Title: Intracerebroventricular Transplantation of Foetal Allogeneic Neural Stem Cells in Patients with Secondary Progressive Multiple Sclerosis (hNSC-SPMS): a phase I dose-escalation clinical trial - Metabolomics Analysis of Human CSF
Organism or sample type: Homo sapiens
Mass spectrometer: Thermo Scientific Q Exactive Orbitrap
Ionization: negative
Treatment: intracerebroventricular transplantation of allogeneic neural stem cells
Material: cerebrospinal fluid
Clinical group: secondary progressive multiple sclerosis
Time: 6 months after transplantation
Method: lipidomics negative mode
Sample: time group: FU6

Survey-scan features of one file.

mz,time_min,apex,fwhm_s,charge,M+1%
234.1248,3.14,2.1e4,30,-,-
250.1562,3.14,1.8e4,34,-,-
375.2938,3.14,1.8e4,7,-,-
237.1243,3.14,1.6e4,43,-,-
464.0595,3.14,1.5e4,4,-,-
871.1661,3.14,1.5e4,3,-,-
175.0869,3.14,1.4e4,5,-,-
202.0981,3.14,1.3e4,14,-,-
253.1556,3.14,1.3e4,5,-,-
265.1559,3.14,1.3e4,5,-,-
915.6004,3.15,4.2e4,4,1,72
669.1754,3.15,3.7e4,9,-,-
661.1257,3.15,2.8e4,4,-,-
954.1237,3.15,2.8e4,6,1,84
953.1233,3.15,2.7e4,12,-,-
317.0370,3.15,1.5e4,5,-,-
241.1193,3.15,1.4e4,7,-,-
154.0500,3.15,1.3e4,5,-,-
657.1585,3.16,2.0e4,8,-,-
242.0610,3.16,1.9e4,5,-,-
199.1083,3.16,1.3e4,3,-,-
316.0577,3.16,1.1e4,6,-,-
173.0923,3.16,1.0e4,4,-,-
337.3116,3.16,1.2e5,4,1,29
761.1498,3.16,5.4e4,2,1,66
885.1138,3.16,3.0e4,14,-,-
563.1297,3.16,1.3e4,4,-,-
125.0708,3.16,1.3e4,40,-,-
824.1466,3.17,1.0e5,6,1,82
801.1238,3.17,5.6e4,6,1,43
257.1509,3.17,1.3e4,3,-,-
387.0267,3.17,1.3e4,6,-,-
728.1092,3.17,1.2e4,6,-,-
922.1336,3.18,1.8e4,4,-,-
425.3639,3.19,4.5e4,5,-,-
639.1284,3.19,1.8e4,2,-,-
432.1242,3.19,1.2e4,29,-,-
819.5951,3.19,1.8e4,8,-,-
210.0662,3.19,1.2e4,4,-,-
790.1453,3.20,9.0e4,4,-,-
647.1300,3.20,1.5e4,5,-,-
535.4080,3.20,1.5e4,8,-,-
270.1463,3.20,1.3e4,5,-,-
789.1458,3.21,8.5e4,4,-,-
791.1436,3.21,7.4e4,4,1,50
669.1424,3.21,1.9e4,3,-,-
828.1757,3.22,2.6e4,8,1,83
784.1124,3.22,2.3e4,7,-,-
887.1122,3.22,1.7e4,7,-,-
641.0149,3.22,1.5e4,3,-,-
266.1514,3.22,1.3e4,4,-,-
147.0553,3.22,1.2e4,3,-,-
857.0940,3.22,9.3e4,3,1,72
875.1452,3.22,2.3e4,11,-,-
825.1119,3.22,1.6e4,2,-,-
205.0977,3.22,1.5e4,8,-,-
838.1615,3.22,1.3e4,2,-,-
780.1174,3.23,8.6e4,7,-,-
655.0897,3.23,5.5e4,11,1,41
894.2057,3.23,4.5e4,3,1,73
867.1876,3.23,3.7e4,4,1,69
325.3113,3.23,3.0e4,7,-,-
878.2165,3.23,2.7e4,3,-,-
182.0928,3.23,1.1e4,5,-,-
781.1151,3.24,1.0e5,8,-,-
827.1739,3.24,3.1e4,7,-,-
439.3793,3.24,2.8e4,7,-,-
877.2157,3.24,2.7e4,4,-,-
879.2152,3.24,2.5e4,4,-,-
956.1546,3.24,6.4e4,6,1,93
713.0531,3.24,3.2e4,9,-,-
714.0550,3.24,2.7e4,13,1,69
876.1463,3.24,2.1e4,10,-,-
231.1431,3.24,1.4e4,2,-,-
284.0307,3.24,1.2e4,16,-,-
223.1197,3.24,1.2e4,3,-,-
929.1330,3.25,3.6e4,6,1,68
285.0267,3.25,1.2e4,23,-,-
932.1335,3.26,3.1e4,4,1,59
365.0321,3.26,1.9e4,23,-,-
835.1346,3.26,1.5e4,3,-,-
267.1718,3.26,1.5e4,64,-,-
361.0125,3.26,1.6e4,25,-,-
193.0978,3.27,2.9e4,43,-,-
192.1138,3.27,2.3e4,38,-,-
142.0862,3.27,1.0e4,4,-,-
779.1168,3.28,1.2e5,8,-,-
782.1153,3.28,5.9e4,7,1,70
299.0066,3.28,3.5e4,30,-,-
223.1085,3.28,1.3e4,41,-,-
218.0427,3.28,1.3e4,26,-,-
525.1332,3.28,1.1e4,4,-,-
288.1819,3.28,1.8e4,76,-,-
191.9833,3.28,1.6e4,32,-,-
200.1287,3.28,1.5e4,70,-,-
196.1086,3.28,1.2e4,27,-,-
473.2184,3.28,1.2e4,4,-,-
243.9531,3.29,2.1e4,30,-,-
241.1559,3.29,1.8e4,38,-,-
339.3270,3.30,8.0e4,5,1,33
